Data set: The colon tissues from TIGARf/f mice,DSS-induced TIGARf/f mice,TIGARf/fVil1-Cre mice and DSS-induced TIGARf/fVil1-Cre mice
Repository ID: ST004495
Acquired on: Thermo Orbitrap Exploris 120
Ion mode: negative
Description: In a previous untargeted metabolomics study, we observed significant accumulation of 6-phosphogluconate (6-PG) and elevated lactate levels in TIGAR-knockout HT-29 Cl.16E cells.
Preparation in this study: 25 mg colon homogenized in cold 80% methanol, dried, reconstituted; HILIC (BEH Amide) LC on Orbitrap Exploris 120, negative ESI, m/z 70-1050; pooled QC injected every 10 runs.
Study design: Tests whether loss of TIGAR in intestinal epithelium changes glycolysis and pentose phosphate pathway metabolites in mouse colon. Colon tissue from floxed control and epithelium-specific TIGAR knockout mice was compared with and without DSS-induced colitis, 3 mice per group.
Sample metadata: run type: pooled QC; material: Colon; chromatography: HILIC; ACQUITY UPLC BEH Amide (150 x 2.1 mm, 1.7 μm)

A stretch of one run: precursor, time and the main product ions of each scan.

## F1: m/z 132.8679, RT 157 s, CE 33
strong: [132.8679]
weak: [59.0139]

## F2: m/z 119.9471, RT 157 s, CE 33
strong: [61.9883 79.9573 93.0206]
weak: [89.9655 119.9463]

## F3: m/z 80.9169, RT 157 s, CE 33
strong: [80.9168 80.9651]
weak: [81.0049 81.0332]

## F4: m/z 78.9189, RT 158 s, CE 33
strong: [78.9189]
weak: [56.4076 60.9832 63.0135 63.9625 65.3061]

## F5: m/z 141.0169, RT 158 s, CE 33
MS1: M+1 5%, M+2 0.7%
strong: [59.0138]
weak: [141.0169]

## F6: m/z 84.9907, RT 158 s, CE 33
strong: [57.9934 84.9907]
weak: [55.0188 57.0345]

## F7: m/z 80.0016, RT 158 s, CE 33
strong: [80.0016]
weak: [60.5379 77.4692]

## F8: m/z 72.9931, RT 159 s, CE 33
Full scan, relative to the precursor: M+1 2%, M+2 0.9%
strong: [72.9931 73.0295]

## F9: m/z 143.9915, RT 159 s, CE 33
strong: [61.9883]

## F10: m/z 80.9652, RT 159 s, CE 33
strong: [80.9168]
weak: [80.9651]

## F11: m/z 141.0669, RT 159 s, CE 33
strong: [59.0138]

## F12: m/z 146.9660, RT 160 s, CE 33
strong: [61.9884 146.9661]

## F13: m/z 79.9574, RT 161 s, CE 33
strong: [79.9574 80.0016]

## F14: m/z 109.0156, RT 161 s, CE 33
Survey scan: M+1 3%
strong: [66.0098 109.0156]
weak: [88.0744]

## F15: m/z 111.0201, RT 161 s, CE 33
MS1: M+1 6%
strong: [111.0201]
weak: [68.0254]

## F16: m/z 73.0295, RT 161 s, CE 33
strong: [72.9931 73.0295]

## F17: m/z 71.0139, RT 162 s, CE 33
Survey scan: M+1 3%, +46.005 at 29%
strong: [71.0139]
weak: [51.3025]

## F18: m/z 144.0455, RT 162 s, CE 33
strong: [61.9884 144.0455]

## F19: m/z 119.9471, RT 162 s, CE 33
strong: [61.9884 79.9574]
weak: [93.0207 119.9458]

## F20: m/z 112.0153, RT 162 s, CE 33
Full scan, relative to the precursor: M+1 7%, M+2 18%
strong: [68.9958 85.0297 112.0152]
weak: [57.0346]

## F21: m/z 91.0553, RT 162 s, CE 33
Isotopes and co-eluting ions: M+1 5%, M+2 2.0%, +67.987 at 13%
strong: [64.0070 65.4030 67.4473]

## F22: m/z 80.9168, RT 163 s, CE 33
strong: [80.9169]
weak: [80.9652 81.0049]

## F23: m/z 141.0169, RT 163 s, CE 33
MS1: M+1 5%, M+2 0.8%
strong: [59.0139]
weak: [141.0170]

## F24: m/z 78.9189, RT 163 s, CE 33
strong: [78.9189 79.0176]

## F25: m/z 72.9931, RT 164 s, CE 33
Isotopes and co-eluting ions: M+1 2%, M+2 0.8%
strong: [72.9931]
weak: [70.9647]

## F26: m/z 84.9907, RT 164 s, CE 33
strong: [55.0189 57.0345 84.9908]
weak: [57.9932]

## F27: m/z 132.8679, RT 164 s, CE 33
strong: [132.8679]
weak: [59.0139 66.0097 106.0302]

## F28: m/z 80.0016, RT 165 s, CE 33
strong: [80.0016]
weak: [50.8976 55.5357 59.2947 60.3040 64.3123 65.2758 66.3957 71.5348 78.4720]

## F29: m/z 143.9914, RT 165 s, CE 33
strong: [61.9883]

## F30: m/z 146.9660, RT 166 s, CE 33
strong: [61.9883 146.9659]

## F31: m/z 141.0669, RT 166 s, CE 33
strong: [59.0138]

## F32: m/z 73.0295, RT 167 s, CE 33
strong: [73.0295]
weak: [53.8969]

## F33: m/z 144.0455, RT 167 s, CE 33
strong: [61.9884 144.0456]

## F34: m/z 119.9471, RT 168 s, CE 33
strong: [61.9884 79.9574 93.0207]
weak: [66.0098 119.9465]

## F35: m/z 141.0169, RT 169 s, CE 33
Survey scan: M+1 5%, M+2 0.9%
strong: [59.0138]
weak: [141.0169]

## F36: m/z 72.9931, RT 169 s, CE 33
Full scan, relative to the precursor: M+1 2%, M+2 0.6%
strong: [72.9931]
weak: [55.1841]

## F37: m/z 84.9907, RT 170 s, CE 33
strong: [55.0189 57.0346 84.9908]
weak: [57.9934]

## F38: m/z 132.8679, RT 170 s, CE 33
strong: [132.8679]
weak: [59.0139 66.0096 84.8955 93.0208]

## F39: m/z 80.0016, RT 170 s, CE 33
strong: [80.0016]
weak: [55.0230 66.0810]

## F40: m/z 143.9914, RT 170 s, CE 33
strong: [61.9884]

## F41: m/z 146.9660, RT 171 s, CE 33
strong: [61.9883 146.9659]

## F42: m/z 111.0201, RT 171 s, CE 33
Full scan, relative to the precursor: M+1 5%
strong: [111.0201]
weak: [68.0257]

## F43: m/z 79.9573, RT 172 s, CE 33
strong: [79.9574]
weak: [56.0615 77.2732]

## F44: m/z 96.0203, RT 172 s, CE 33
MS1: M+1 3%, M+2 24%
strong: [96.0203]
weak: [68.0141]

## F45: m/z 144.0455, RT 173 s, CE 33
strong: [61.9883 144.0455]

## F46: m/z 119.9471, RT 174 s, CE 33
strong: [61.9884 79.9574 93.0207 119.9468]

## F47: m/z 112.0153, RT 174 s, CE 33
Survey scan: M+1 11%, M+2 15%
strong: [57.0346 68.9957 85.0294 112.0150]
weak: [50.9330]

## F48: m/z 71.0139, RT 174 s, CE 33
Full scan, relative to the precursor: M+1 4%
strong: [71.0138]
weak: [68.7005]

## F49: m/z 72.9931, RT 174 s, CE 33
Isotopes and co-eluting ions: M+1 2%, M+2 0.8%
strong: [72.9931]
weak: [68.9317]

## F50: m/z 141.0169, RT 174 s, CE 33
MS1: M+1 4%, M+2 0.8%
strong: [59.0138]
weak: [141.0170]

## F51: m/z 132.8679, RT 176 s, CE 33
strong: [132.8679]
weak: [88.9316]
